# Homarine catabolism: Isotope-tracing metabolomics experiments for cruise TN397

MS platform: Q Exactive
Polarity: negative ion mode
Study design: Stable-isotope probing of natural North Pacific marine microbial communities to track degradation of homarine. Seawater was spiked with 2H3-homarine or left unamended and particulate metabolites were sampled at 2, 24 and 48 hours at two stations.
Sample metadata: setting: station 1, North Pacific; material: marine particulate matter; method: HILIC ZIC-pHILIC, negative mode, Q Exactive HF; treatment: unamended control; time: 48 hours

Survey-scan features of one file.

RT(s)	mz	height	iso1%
481	78.9177	5.7e7	-
481	61.9952	8.3e6	-
482	80.9156	6.9e7	-
484	142.9163	4.2e6	-
484	140.9183	4.0e6	-
484	252.8841	7.6e5	-
485	61.9871	2.6e6	-
485	80.9640	9.1e5	-
485	254.8820	8.7e5	-
485	95.9790	6.8e5	-
488	109.0396	1.4e6	-
488	61.0005	7.6e5	-
488	61.0010	5.9e5	-
496	109.0396	1.2e6	-
501	61.9871	2.2e6	-
501	61.0167	8.3e5	-
504	94.9794	1.2e7	-
504	76.9688	7.9e5	-
504	80.9640	7.6e5	-
507	91.0290	6.8e5	-
509	80.9640	7.9e5	-
518	91.0290	7.5e5	8
524	61.0165	8.2e5	-
525	61.0174	5.7e5	-
526	75.0075	6.5e5	-
528	61.9871	2.0e6	-
531	91.0290	5.8e5	-
532	109.0396	5.8e5	-
534	208.9342	1.1e6	-
540	150.0412	6.6e5	7
544	80.9640	6.1e5	-
546	61.9871	2.1e6	-
549	109.0396	6.3e5	-
560	83.0239	1.1e6	-
565	246.0571	6.7e5	-
571	80.9156	6.6e5	-
594	61.9871	2.2e6	-
604	107.0351	7.0e5	-
616	83.0239	7.6e5	-
628	83.0239	8.3e5	-
643	87.9714	1.2e6	-
643	74.9390	8.1e5	-
644	140.9749	1.2e6	-
644	142.9719	1.2e6	-
645	193.9785	8.1e5	-
646	89.9685	8.1e5	-
646	197.9727	5.7e5	-
647	195.9756	1.0e6	-
649	70.9449	4.8e6	-
649	72.9419	4.0e6	-
651	61.9871	2.4e6	-
657	92.9268	6.2e5	-
658	96.9686	2.1e7	1
658	130.8882	4.2e6	10
658	128.8911	3.6e6	13
658	124.0063	7.8e5	-
659	208.9342	9.9e5	-
659	155.9103	7.8e5	13
660	128.0315	6.3e5	-
666	61.9871	2.5e6	-
668	109.0396	9.8e5	-
668	80.9640	6.3e5	-
669	91.0290	5.9e5	-
676	129.0183	1.4e6	6
677	61.0166	6.4e5	-
680	267.0723	1.8e7	10
680	535.1517	7.4e5	22
680	80.9640	8.0e5	-
684	145.0609	1.2e6	7
688	61.9871	2.6e6	-
689	80.9640	7.8e5	-
696	165.0185	4.5e6	9
697	121.0284	1.7e6	8
697	115.0026	1.7e6	6
698	95.9790	1.1e6	-
700	61.0166	1.1e6	-
702	94.9794	2.6e7	-
702	172.9572	4.6e6	-
702	61.9871	2.7e6	-
702	208.9342	1.8e6	-
702	76.9688	1.5e6	-
702	95.9790	1.3e6	-
702	154.9465	1.3e6	-
702	96.9762	9.1e5	-
702	210.9313	7.9e5	-
703	232.9244	7.0e5	-
704	132.0557	9.3e5	-
704	92.0242	6.4e5	-
704	145.0511	5.8e5	-
706	61.0166	7.3e5	-
707	61.0173	5.5e5	-
708	61.9871	2.8e6	-
709	80.9640	8.6e5	-
711	132.0557	9.7e5	-
712	61.0006	5.5e5	-
715	61.0166	5.6e5	-
718	146.0449	6.5e6	6
718	128.0343	6.7e5	8
718	102.0549	8.2e5	7
723	121.0508	9.1e5	-
723	80.9156	6.5e5	-
723	78.9177	6.0e5	-
723	131.0354	5.6e5	-
728	61.0166	8.8e5	-
729	341.1090	8.2e5	-
733	80.9640	7.0e5	-
736	90.9702	7.0e5	-
736	132.0292	6.5e5	-
738	132.0557	1.4e6	-
738	82.0286	6.4e5	6
742	132.0292	9.6e5	-
742	80.9640	7.7e5	-
742	81.0446	6.3e5	-
745	122.0349	5.8e5	-
745	121.0509	5.7e5	-
748	80.9640	8.3e5	-
749	61.0166	7.2e5	-
751	82.0399	8.5e5	-
752	61.9871	2.2e6	-
753	90.9702	7.9e5	-
754	61.0166	7.8e5	-
754	61.0170	6.9e5	-
755	131.0353	8.5e5	-
755	82.0286	8.4e5	-
755	105.0447	7.6e5	-
756	90.0086	6.0e5	-
759	68.0129	1.3e6	-
759	81.0446	9.1e5	6
759	124.0505	5.7e5	8
759	82.0399	9.8e5	5
760	157.0511	5.8e5	-
761	106.0399	1.3e7	5
761	145.0510	1.2e6	11
761	136.0506	9.3e5	-
761	118.0400	7.0e5	-
761	133.0509	6.7e5	-
761	171.0669	5.6e5	-
762	91.0290	2.5e6	-
762	76.9868	1.1e6	-
762	105.0447	9.0e5	-
765	80.9640	8.2e5	-
765	107.0239	5.5e5	-
767	83.0239	3.6e6	-
767	109.0396	3.3e6	5
767	65.0133	2.4e6	-
767	82.0399	1.0e6	-
767	82.0286	1.0e6	6
767	76.9868	1.0e6	-
767	66.0085	7.3e5	-
768	117.0181	7.4e5	-
768	121.0509	6.8e5	7
768	86.0235	6.2e5	-
774	159.0668	5.6e5	-
779	107.0352	3.6e6	4
779	132.0557	2.1e6	-
779	120.0556	9.8e5	-
779	148.0507	9.7e5	-
779	105.0447	9.5e5	-
779	90.9702	9.4e5	-
779	163.0617	8.5e5	8
779	123.0553	6.9e5	-
780	61.9871	2.3e6	-
781	80.9640	9.5e5	-
783	80.9640	8.4e5	-
785	82.0399	9.4e5	-
786	61.9871	2.0e6	-
787	82.0286	7.6e5	-
789	90.9702	9.6e5	-
793	61.9871	1.9e6	-
793	61.0166	9.1e5	-
797	61.9871	2.0e6	-
797	92.0242	1.7e6	-
797	105.0447	1.0e6	-
797	82.0399	9.9e5	-
797	122.0349	9.6e5	-
797	130.0400	8.8e5	7
797	134.0350	8.6e5	-
797	110.0348	6.7e5	-
797	150.0664	6.5e5	-
797	111.0553	5.9e5	-
797	97.0396	5.6e5	-
797	124.0506	5.5e5	-
798	175.0241	1.3e6	9
800	133.0132	9.4e5	5
802	90.9702	1.1e6	-
802	165.0185	8.0e5	8
804	61.9871	1.9e6	-
805	76.9868	6.5e5	-
806	105.0446	7.4e5	-
807	82.0286	9.3e5	-
807	81.0446	8.2e5	-
807	95.0239	6.8e5	-
809	61.9871	2.0e6	-
816	105.0447	7.9e5	-
817	80.9640	1.0e6	-
818	61.9871	2.0e6	-
820	90.9702	1.2e6	-
822	82.0286	7.8e5	-
822	66.0085	7.8e5	-
822	136.0506	7.4e5	-
